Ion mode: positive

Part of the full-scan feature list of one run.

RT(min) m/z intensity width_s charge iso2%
5.56 483.163 4.3e4 10 - -
5.58 563.221 2.5e5 48 - -
5.58 367.085 2.2e5 16 - -
5.58 740.321 1.5e5 22 - -
5.58 577.200 1.3e5 52 - -
5.58 268.172 1.2e5 46 - -
5.58 310.163 1.2e5 25 - -
5.58 208.064 1.2e5 72 - -
5.58 127.073 1.0e5 19 - -
5.58 541.216 1.0e5 100 - -
5.58 173.063 7.2e4 25 - -
5.58 168.066 6.3e4 76 - -
5.58 340.104 6.0e4 16 - -
5.58 377.250 5.7e4 19 - -
5.58 231.124 5.6e4 45 - -
5.58 126.066 5.4e4 22 - -
5.58 93.021 4.7e4 15 - -
5.58 282.982 4.7e4 14 - -
5.58 386.128 4.1e4 9 - -
5.61 130.159 4.5e5 28 1 -
5.61 264.107 3.4e5 37 - -
5.61 530.199 9.7e4 48 - -
5.61 153.066 8.3e4 67 - -
5.61 446.095 6.9e4 9 - -
5.61 287.098 3.9e4 15 - -
5.63 556.204 4.2e5 47 - -
5.63 245.065 2.5e5 40 - -
5.63 733.303 1.4e5 18 - -
5.63 624.190 1.2e5 52 - -
5.63 555.207 9.8e4 45 - -
5.63 237.196 7.5e4 84 - -
5.63 207.061 7.4e4 18 - -
5.63 687.297 7.2e4 15 - -
5.63 510.162 6.9e4 39 - -
5.63 562.224 6.7e4 22 - -
5.63 454.172 4.6e4 15 - -
5.66 394.170 2.0e5 21 - -
5.66 173.128 1.5e5 33 - -
5.66 163.079 1.4e5 36 - -
5.66 213.123 1.4e5 153 - -
5.66 91.107 1.3e5 27 - -
5.66 189.051 8.5e4 24 - -
5.66 232.101 8.4e4 49 - -
5.66 141.123 8.3e4 51 - -
5.66 338.155 7.9e4 16 - -
5.66 631.208 6.7e4 10 - -
5.66 241.127 6.4e4 18 - -
5.66 227.139 6.1e4 34 - -
5.66 205.191 5.5e4 13 - -
5.66 735.282 5.1e4 12 - -
5.68 132.107 1.3e5 16 - -
5.68 152.071 6.1e4 25 - -
5.68 216.050 5.0e4 28 - -
5.71 139.124 9.5e4 27 - -
5.71 145.050 8.9e4 30 - -
5.71 275.123 7.6e4 40 - -
5.71 313.175 5.6e4 18 - -
5.73 133.099 1.9e5 55 - -
5.73 180.146 1.2e5 30 - -
5.73 401.187 1.0e5 18 - -
5.73 359.108 7.8e4 76 - -
5.73 145.061 7.8e4 37 - -
5.73 116.143 7.1e4 57 - -
5.73 482.167 6.2e4 16 - -
5.73 394.097 4.3e4 9 - -
5.76 139.076 9.3e4 21 - -
5.76 132.062 8.0e4 52 - -
5.76 290.095 7.2e4 13 - -
5.76 158.045 7.0e4 9 - -
5.76 283.274 5.9e4 10 - -
5.76 163.133 5.3e4 10 - -
5.78 216.087 2.6e5 25 - -
5.78 236.064 1.7e5 39 - -
5.78 440.083 1.5e5 24 - -
5.78 361.123 7.2e4 69 - -
5.78 276.090 6.5e4 79 - -
5.78 227.103 5.9e4 21 - -
5.78 415.211 5.2e4 19 - -
5.78 301.103 4.6e4 24 - -
5.81 303.129 3.2e5 31 - -
5.81 276.119 2.2e5 37 - -
5.81 368.099 1.8e5 28 - -
5.81 132.107 1.3e5 16 - -
5.81 138.122 1.2e5 57 - -
5.81 352.134 1.1e5 49 - -
5.81 721.267 1.1e5 21 - -
5.81 233.113 9.7e4 118 - -
5.81 280.102 9.1e4 58 - -
5.81 75.055 6.7e4 208 - -
5.81 343.160 5.5e4 13 - -
5.81 732.552 5.3e4 27 - -
5.81 311.073 5.2e4 18 - -
5.83 324.092 1.0e5 42 - -
5.83 175.060 8.7e4 30 - -
5.83 200.103 8.0e4 30 - -
5.83 114.055 6.8e4 43 - -
5.83 197.092 6.1e4 15 - -
5.83 208.154 5.6e4 19 - -
5.83 339.139 5.5e4 30 - -
5.83 87.055 5.5e4 15 - -
5.83 728.284 5.2e4 16 - -
5.83 88.039 4.5e4 10 - -
5.86 185.165 1.5e5 30 - -
5.86 211.011 1.3e5 36 - -
5.86 218.113 1.2e5 28 - -
5.86 198.076 9.4e4 37 - -
5.86 217.118 6.3e4 43 - -
5.86 375.150 6.0e4 9 - -
5.86 604.189 4.6e4 18 - -
5.88 377.145 3.3e5 16 1 -
5.88 120.063 2.4e5 10 - -
5.88 199.180 2.1e5 48 - -
5.88 259.092 1.6e5 39 - -
5.88 378.114 1.1e5 36 - -
5.88 573.165 1.1e5 42 - -
5.88 170.064 6.3e4 13 - -
5.88 260.094 5.2e4 12 - -
5.91 219.097 3.8e5 55 - -
5.91 544.168 2.6e5 28 - -
5.91 262.092 2.0e5 46 - -
5.91 377.130 1.8e5 34 - -
5.91 206.085 1.5e5 57 - -
5.91 531.155 1.4e5 28 - -
5.91 388.182 1.3e5 10 - -
5.91 161.092 1.1e5 91 - -
5.91 298.113 1.1e5 28 - -
5.91 203.091 1.1e5 22 - -
5.91 114.074 1.0e5 37 - -
5.91 338.134 1.0e5 36 - -
5.91 626.174 9.5e4 27 - -
5.91 511.144 9.3e4 42 - -
5.91 164.092 6.2e4 22 - -
5.91 101.115 5.6e4 6 - -
5.91 202.095 4.8e4 21 - -
5.93 104.053 3.9e5 25 - -
5.93 274.103 2.7e5 33 - -
5.93 310.124 1.9e5 24 - -
5.93 571.165 1.0e5 36 - -
5.93 350.088 7.0e4 54 - -
5.93 176.092 7.0e4 24 - -
5.93 225.080 5.9e4 31 - -
5.93 608.170 5.1e4 16 - -
5.93 245.113 5.0e4 13 - -
5.96 210.061 1.4e5 33 - -
5.96 156.079 1.0e5 21 - -
5.96 320.078 9.5e4 31 - -
5.96 159.092 8.0e4 21 - -
5.96 235.100 7.7e4 27 - -
5.96 460.074 6.6e4 36 - -
5.96 125.090 5.6e4 95 - -
5.98 182.190 1.2e5 25 - -
5.98 591.176 1.0e5 34 - -
5.98 366.120 7.6e4 15 - -
5.98 157.079 6.1e4 12 - -
5.98 343.063 6.0e4 10 - -
5.98 231.124 5.7e4 54 - -
6.01 572.162 3.9e5 40 - -
6.01 206.100 3.5e5 21 - -
6.01 72.044 3.3e5 43 - -
6.01 204.100 2.8e5 21 - -
6.01 184.108 2.8e5 72 - -
6.01 137.045 2.7e5 28 - -
6.01 185.056 2.1e5 64 - -
6.01 120.061 2.0e5 19 - -
6.01 218.102 1.7e5 25 - -
6.01 529.154 1.6e5 37 - -
6.01 461.358 1.3e5 140 - -
6.01 135.028 1.1e5 24 - -
6.01 306.099 1.1e5 52 - -
6.01 215.131 9.8e4 22 - -
6.01 410.073 8.7e4 15 - -
6.01 99.055 8.6e4 120 - -
6.01 163.133 7.4e4 34 - -
6.01 473.264 6.8e4 129 - -
6.01 331.113 6.5e4 30 - -
6.01 512.105 6.4e4 9 - -
6.01 152.071 6.1e4 18 - -
6.01 144.081 6.0e4 18 - -
6.01 151.058 5.5e4 18 - -
6.01 113.035 5.0e4 16 - -
6.01 186.089 5.0e4 18 - -
6.01 243.097 4.8e4 9 - -
6.03 90.055 3.0e5 42 - -
6.03 140.044 2.4e5 25 - -
6.03 382.133 1.9e5 40 - -
6.03 146.060 1.2e5 24 - -
6.03 155.075 1.1e5 28 - -
6.03 154.098 1.0e5 46 - -
6.03 444.119 8.6e4 30 - -
6.03 107.065 7.2e4 30 - -
6.03 185.130 6.6e4 16 - -
6.03 281.079 6.1e4 10 - -
6.03 342.060 6.0e4 9 - -
6.03 198.104 5.8e4 13 - -
6.03 249.072 5.7e4 54 - -
6.06 249.119 1.7e5 36 - -
6.06 273.071 8.5e4 73 - -
6.06 180.095 7.5e4 18 - -
6.06 342.104 7.3e4 25 - -
6.06 121.063 7.3e4 37 - -
6.06 156.124 7.2e4 10 - -
6.06 138.054 6.4e4 13 - -
6.06 307.076 6.1e4 19 - -
6.06 228.232 5.5e4 15 - -
6.08 321.140 3.2e5 21 - -
6.08 157.072 1.5e5 28 - -
6.08 229.099 1.1e5 19 - -
6.08 158.101 9.0e4 28 - -
6.08 566.158 8.7e4 25 - -
6.08 276.071 8.1e4 27 - -
6.08 103.052 6.8e4 28 - -
6.08 112.087 6.1e4 37 - -
6.11 203.026 1.1e5 18 - -
6.11 344.116 8.7e4 52 - -
6.11 102.028 8.1e4 36 - -
6.11 483.149 7.7e4 37 - -
6.11 203.176 7.5e4 22 - -
6.11 120.031 6.9e4 39 - -
6.11 745.237 5.7e4 16 - -
6.11 163.075 5.7e4 56 - -
6.11 541.140 4.3e4 19 - -
6.13 590.173 3.5e5 42 - -
6.13 134.035 1.3e5 30 - -
6.13 122.070 1.2e5 39 - -
6.13 312.092 8.9e4 27 - -
6.13 101.115 7.5e4 48 - -
6.13 649.209 7.5e4 25 - -
6.13 357.146 6.1e4 15 - -
6.13 598.139 5.4e4 31 - -
6.13 403.115 4.9e4 12 - -
6.13 810.598 4.8e4 25 - -
6.13 477.044 4.4e4 27 - -
6.13 230.066 4.0e4 13 - -
6.16 142.098 3.3e5 24 - -
6.16 204.087 2.8e5 139 - -
6.16 484.146 2.7e5 39 1 -
6.16 334.124 2.3e5 21 - -
6.16 428.084 2.0e5 7 - -
6.16 203.110 1.9e5 22 - -
6.16 294.081 1.6e5 27 - -
6.16 311.108 1.3e5 31 - -
6.16 102.051 1.2e5 21 - -
6.16 260.135 1.1e5 19 - -
6.16 410.073 1.1e5 12 - -
6.16 358.197 1.0e5 34 - -
6.16 559.150 9.4e4 27 - -
6.16 223.100 9.0e4 25 - -
6.16 166.071 8.8e4 107 - -
6.16 216.098 6.9e4 33 - -
6.16 152.047 6.2e4 36 - -
6.16 424.089 5.3e4 45 - -
6.16 202.090 5.0e4 27 - -
6.16 205.118 4.8e4 12 - -
6.16 310.076 4.7e4 12 - -
6.16 214.082 4.3e4 15 - -
6.18 709.230 3.1e5 33 1 -
6.18 540.137 2.0e5 37 - -
6.18 139.050 7.6e4 38 - -
6.18 576.157 7.0e4 24 - -
6.18 691.220 6.8e4 24 - -
6.18 275.123 5.1e4 13 - -
6.18 279.093 4.8e4 13 - -
6.18 349.163 4.8e4 27 - -
6.21 612.154 1.7e5 43 1 -
6.21 513.145 9.6e4 42 - -
6.21 708.234 7.6e4 27 - -
6.21 569.210 6.5e4 27 - -
6.21 499.129 5.5e4 57 - -
6.21 138.091 5.5e4 53 - -
6.23 557.149 1.0e5 24 - -
6.23 104.059 8.6e4 30 - -
6.23 394.145 8.3e4 34 - -
6.23 138.056 6.5e4 21 - -
6.23 352.104 5.5e4 36 - -
6.23 440.139 4.9e4 19 - -
6.23 218.066 4.1e4 9 - -
6.26 558.146 3.7e5 39 - -
6.26 74.060 1.5e5 51 - -
6.26 142.069 1.0e5 17 - -
6.26 165.087 9.6e4 25 - -
6.26 509.071 6.7e4 30 - -
6.26 721.505 6.4e4 56 - -
6.26 337.104 5.1e4 9 - -
6.28 531.168 1.0e5 29 - -
6.28 327.103 9.6e4 62 - -
6.28 115.123 7.9e4 65 - -
6.28 497.128 6.6e4 54 - -
6.28 326.108 5.0e4 29 - -
6.28 175.090 4.9e4 62 - -
6.28 167.045 4.9e4 32 - -
6.28 376.086 4.8e4 41 - -
6.28 539.140 4.7e4 9 - -
6.31 412.108 2.3e5 57 - -
6.31 331.153 1.4e5 40 - -
6.31 128.143 1.2e5 24 - -
6.31 438.123 1.1e5 39 - -
6.31 589.176 9.3e4 39 - -
6.31 588.224 5.1e4 24 - -
6.31 230.113 4.9e4 29 - -
6.31 343.063 4.4e4 33 - -
6.31 147.077 4.0e4 14 - -
6.33 498.126 3.3e5 62 - -
6.33 286.103 9.6e4 20 - -
6.33 586.224 6.0e4 23 - -
6.33 279.058 5.3e4 27 - -
6.33 217.118 4.7e4 51 - -
6.36 297.069 6.0e4 57 - -
6.36 490.146 4.2e4 14 - -
6.38 434.091 1.0e5 39 - -
6.38 162.113 6.0e4 29 - -
6.38 118.123 5.4e4 12 - -
6.38 301.102 4.4e4 12 - -
6.38 313.175 3.9e4 32 - -
6.38 147.092 3.8e4 15 - -
6.41 102.059 8.0e4 36 - -
6.43 90.091 1.3e5 42 - -
6.43 113.107 1.1e5 29 - -
6.43 386.073 5.4e4 27 - -
6.43 189.985 4.9e4 51 - -
6.43 202.071 4.9e4 38 - -
6.43 229.155 4.5e4 32 - -
6.43 153.066 3.8e4 32 - -
6.46 587.221 1.9e5 33 - -
6.46 481.195 7.0e4 26 - -
6.46 394.097 6.3e4 33 - -
6.46 197.092 4.2e4 39 - -
6.46 409.052 4.2e4 18 - -
6.48 319.065 6.6e4 44 - -
6.48 305.134 6.1e4 48 - -
6.48 531.054 5.0e4 26 - -
6.48 215.139 3.9e4 39 - -
6.53 214.099 4.5e4 15 - -
6.53 126.066 4.2e4 27 - -
6.56 146.045 3.0e5 17 - -
6.56 180.050 8.6e4 18 - -
6.56 173.165 6.5e4 18 - -
6.56 221.121 5.9e4 14 - -
6.56 383.118 5.7e4 24 - -
6.56 157.170 5.7e4 44 - -
6.56 270.108 5.0e4 15 - -
6.56 126.101 4.1e4 12 - -
6.56 207.061 3.9e4 15 - -
6.58 230.027 1.4e5 48 - -
6.58 128.034 8.4e4 20 - -
6.58 190.035 5.9e4 51 - -
6.61 202.082 4.4e5 20 1 -
6.61 246.108 5.3e4 36 - -
6.63 134.081 7.1e4 24 - -
6.63 322.106 4.9e4 15 - -
6.63 202.109 4.4e4 27 - -
6.63 542.189 3.9e4 23 - -
6.66 348.161 1.1e5 15 - -
6.66 338.134 6.6e4 12 - -
6.66 201.051 5.5e4 35 - -
6.66 457.303 4.7e4 42 - -
6.66 203.066 4.4e4 30 - -
6.66 420.149 4.4e4 24 - -
6.68 203.139 3.4e5 18 1 -
6.68 125.035 2.6e5 17 - -
6.68 211.012 1.6e5 20 - -
6.68 129.102 1.6e5 154 - -
6.68 130.086 4.6e4 32 - -
6.71 236.064 1.8e5 15 - -
6.71 232.043 1.7e5 41 - -
6.71 367.084 1.2e5 11 - -
6.71 218.113 1.2e5 21 - -
6.71 150.076 1.1e5 20 - -
6.71 214.032 9.2e4 35 - -
6.71 198.124 5.6e4 26 - -
6.71 159.151 5.2e4 17 - -
6.71 261.000 5.0e4 27 - -
6.71 378.113 4.7e4 26 - -
6.71 320.108 4.2e4 11 - -
6.71 247.042 3.7e4 21 - -
6.73 304.150 2.4e5 18 1 -
6.73 245.026 1.8e5 30 - -
6.73 276.119 1.6e5 18 - -
6.73 311.167 1.4e5 17 - -
6.73 291.129 1.3e5 23 - -
6.73 163.071 1.2e5 21 - -
6.73 209.077 1.2e5 56 - -
6.73 206.048 4.9e4 32 - -
6.73 87.055 3.9e4 24 - -
6.73 279.118 3.9e4 12 - -
6.76 267.008 3.8e5 51 1 -
6.76 190.082 3.5e5 20 - -
6.76 234.077 2.5e5 62 - -
6.76 466.119 1.8e5 53 1 -
6.76 162.998 1.1e5 35 - -
6.76 511.028 1.0e5 20 - -
6.76 283.053 8.5e4 41 - -
6.76 311.037 8.0e4 21 - -
6.76 281.098 7.9e4 24 - -
6.76 166.061 5.1e4 18 - -
6.76 195.024 4.8e4 24 - -
6.76 478.097 4.4e4 29 - -
6.76 97.040 4.1e4 26 - -
6.76 175.071 4.1e4 23 - -
6.76 413.120 3.7e4 12 - -
6.78 296.148 2.0e5 15 - -
